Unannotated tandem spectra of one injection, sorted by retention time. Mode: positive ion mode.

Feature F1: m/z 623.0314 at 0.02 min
strong (>30%): 477.9912 540.0076 558.0192 623.0319
medium (5-30%): 269.9378 289.9429 331.9521 351.9596 353.9528 393.9707 413.9772 415.9730 455.9872 457.9831 475.9930 541.0126 559.0270
weak (<5%): 290.9266

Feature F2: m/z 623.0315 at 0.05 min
strong (>30%): 477.9885 540.0065 558.0165 623.0326
medium (5-30%): 289.9455 329.9611 331.9555 351.9621 353.9576 393.9708 413.9792 415.9746 455.9884 457.9783 475.9927 541.0081
weak (<5%): 373.9641 478.9855

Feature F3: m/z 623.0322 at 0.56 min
strong (>30%): 475.9919 477.9868 540.0052 558.0140 623.0319
medium (5-30%): 125.9902 269.9368 289.9438 331.9536 351.9604 373.9648 393.9700 413.9728 415.9763 455.9784 457.9848 478.9720 541.0130

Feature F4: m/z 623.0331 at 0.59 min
strong (>30%): 477.9889 540.0059 558.0128 623.0311
medium (5-30%): 289.9438 291.9413 329.9577 331.9502 351.9626 393.9693 413.9758 415.9712 455.9817 457.9834 475.9959 478.9970 541.0062 559.0195

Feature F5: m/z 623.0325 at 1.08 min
strong (>30%): 477.9901 540.0073 558.0146 623.0332
medium (5-30%): 269.9382 289.9437 290.9217 329.9572 331.9514 351.9586 393.9689 413.9771 415.9682 455.9880 457.9798 475.9914 478.9806 541.0095

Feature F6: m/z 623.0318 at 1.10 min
strong (>30%): 477.9907 540.0034 558.0179 623.0299
medium (5-30%): 269.9366 289.9465 290.9250 331.9551 351.9581 353.9539 373.9633 393.9683 413.9757 415.9717 455.9866 457.9836 475.9937 541.0047

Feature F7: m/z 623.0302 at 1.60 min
strong (>30%): 477.9895 540.0056 558.0159 623.0304
medium (5-30%): 269.9388 287.9521 289.9435 311.9486 331.9535 351.9624 393.9673 413.9767 415.9699 455.9854 457.9850 475.9917 541.0075 559.0161

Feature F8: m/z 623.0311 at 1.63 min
strong (>30%): 477.9905 540.0051 558.0136 623.0313
medium (5-30%): 287.9482 289.9424 331.9529 351.9618 353.9554 393.9688 413.9751 415.9714 455.9869 457.9842 475.9949 477.9355 478.9895 541.0101

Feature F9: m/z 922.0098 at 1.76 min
strong (>30%): 922.0193
medium (5-30%): 337.9231 366.7889 789.9979

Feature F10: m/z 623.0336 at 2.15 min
strong (>30%): 477.9901 540.0055 558.0169 623.0315
medium (5-30%): 289.9456 291.9391 331.9535 351.9534 373.9665 393.9710 413.9775 415.9736 455.9861 457.9828 475.9937 541.0101
weak (<5%): 287.9525 290.9278

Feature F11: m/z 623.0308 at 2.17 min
strong (>30%): 477.9908 540.0037 558.0173 623.0329
medium (5-30%): 287.9480 289.9415 290.9268 329.9620 331.9536 351.9573 353.9557 393.9677 413.9778 415.9702 455.9868 475.9933 478.9861 541.0108

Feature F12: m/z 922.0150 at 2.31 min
strong (>30%): 922.0150
medium (5-30%): 257.0997 297.1813 339.2307 790.0163

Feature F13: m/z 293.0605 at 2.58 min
strong (>30%): 213.1023
medium (5-30%): 198.0782 214.1054

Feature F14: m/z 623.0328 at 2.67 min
strong (>30%): 477.9870 540.0068 558.0200 623.0323
medium (5-30%): 289.9410 331.9508 351.9638 373.9633 393.9687 413.9725 415.9718 455.9880 457.9760 475.9935 541.0078
weak (<5%): 290.9290 352.9427 478.9860

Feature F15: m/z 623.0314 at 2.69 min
strong (>30%): 477.9882 540.0062 558.0167 623.0292
medium (5-30%): 269.9417 289.9422 331.9515 351.9578 353.9488 393.9717 413.9764 415.9699 455.9892 457.9839 475.9934 541.0077
weak (<5%): 309.9562 478.9662

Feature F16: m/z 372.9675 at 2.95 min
strong (>30%): 291.0107 293.0107
medium (5-30%): 275.9857 277.9859 292.0140 294.0126
weak (<5%): 211.0844

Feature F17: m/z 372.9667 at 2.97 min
strong (>30%): 291.0120 293.0103
medium (5-30%): 275.9892 277.9905 292.0153 294.0108

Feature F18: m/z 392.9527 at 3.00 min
strong (>30%): 211.0834 312.9940 314.9921
medium (5-30%): 149.0279 149.9634 158.1038 209.1192 214.1107 277.1143 312.9308 313.9860 316.0051
weak (<5%): 96.0662 131.0721 136.0578 143.0878 159.1161 270.0598

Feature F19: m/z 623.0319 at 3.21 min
strong (>30%): 477.9912 540.0051 558.0186 623.0325
medium (5-30%): 269.9382 287.9472 289.9452 331.9532 351.9589 393.9706 413.9770 415.9745 455.9858 457.9882 475.9953 478.9857 541.0084 559.0156

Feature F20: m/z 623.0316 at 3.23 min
strong (>30%): 477.9902 540.0052 558.0166 623.0311
medium (5-30%): 269.9353 289.9405 331.9518 351.9622 353.9555 373.9632 393.9713 395.9653 413.9803 415.9708 455.9870 457.9795 475.9965 541.0048

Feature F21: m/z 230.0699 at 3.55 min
strong (>30%): 105.0321 149.0599 197.0130 215.0222
medium (5-30%): 106.0386 150.0645 160.9909 163.0267 179.0020 181.0359 198.0151 202.0130 216.0251

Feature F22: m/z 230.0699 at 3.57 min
strong (>30%): 105.0331 149.0602 215.0225
medium (5-30%): 106.0368 127.0201 144.0808 144.9885 149.0343 150.0563 151.0649 160.9907 163.0287 179.0010 181.0385 187.0765 197.0134 214.0603 216.0247

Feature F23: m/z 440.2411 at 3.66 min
strong (>30%): 184.0727
medium (5-30%): 104.1071 107.0877 111.0729 124.9964 137.0570 141.0424 143.0876 175.1132 211.0553 233.0528 233.0775 281.1884 422.2394
weak (<5%): 149.1015 185.0829 207.1025 291.0663

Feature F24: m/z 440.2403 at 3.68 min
strong (>30%): 184.0727
medium (5-30%): 104.1026 124.9979 185.0742 233.0756 440.2346
weak (<5%): 422.2401

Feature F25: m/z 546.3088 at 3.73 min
strong (>30%): 156.0329 492.2741
medium (5-30%): 138.0210 157.0991 159.1141 161.1299 175.1491 185.1310 199.1478 209.1324 211.1504 213.1658 227.1814 238.0751 319.2392 337.2491 338.2572 493.2812

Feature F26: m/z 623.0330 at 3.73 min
strong (>30%): 477.9885 540.0064 558.0173 623.0305
medium (5-30%): 289.9420 329.9575 331.9539 351.9602 353.9515 393.9721 395.9670 413.9727 415.9711 455.9848 457.9785 475.9946 541.0057 584.2573

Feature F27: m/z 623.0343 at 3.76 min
strong (>30%): 477.9901 540.0067 623.0309
medium (5-30%): 289.9420 290.9294 331.9538 351.9589 393.9718 413.9783 415.9723 455.9873 457.9791 475.9912 478.9832 539.8874 541.0118 558.0171 559.0278

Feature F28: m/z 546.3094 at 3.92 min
strong (>30%): 156.0329
medium (5-30%): 138.0179 147.1193 157.0411 187.1432 199.1466 211.1445 213.1590 238.0763 319.2378 337.2523 338.2548 355.2663 492.2814 493.2746 510.2835
weak (<5%): 161.1327 231.1689

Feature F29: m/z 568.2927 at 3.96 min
strong (>30%): 178.0138
medium (5-30%): 160.0027 179.0182 180.0160 337.2625 359.2353 395.2578 396.2524 400.1825 413.2652 414.2747 496.2368 514.2513 532.2711 550.2933 568.2861
weak (<5%): 533.2604 551.2703

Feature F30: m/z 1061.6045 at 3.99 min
strong (>30%): 462.2679 480.2787 492.2768 493.2812 510.2862
medium (5-30%): 337.2510 338.2614 463.2704 464.2704 481.2762 494.2768 498.2858 511.2856 516.3017 528.2960 529.2992 538.2748 546.3066

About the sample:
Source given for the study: animalia
Instrument: maXis
Preparation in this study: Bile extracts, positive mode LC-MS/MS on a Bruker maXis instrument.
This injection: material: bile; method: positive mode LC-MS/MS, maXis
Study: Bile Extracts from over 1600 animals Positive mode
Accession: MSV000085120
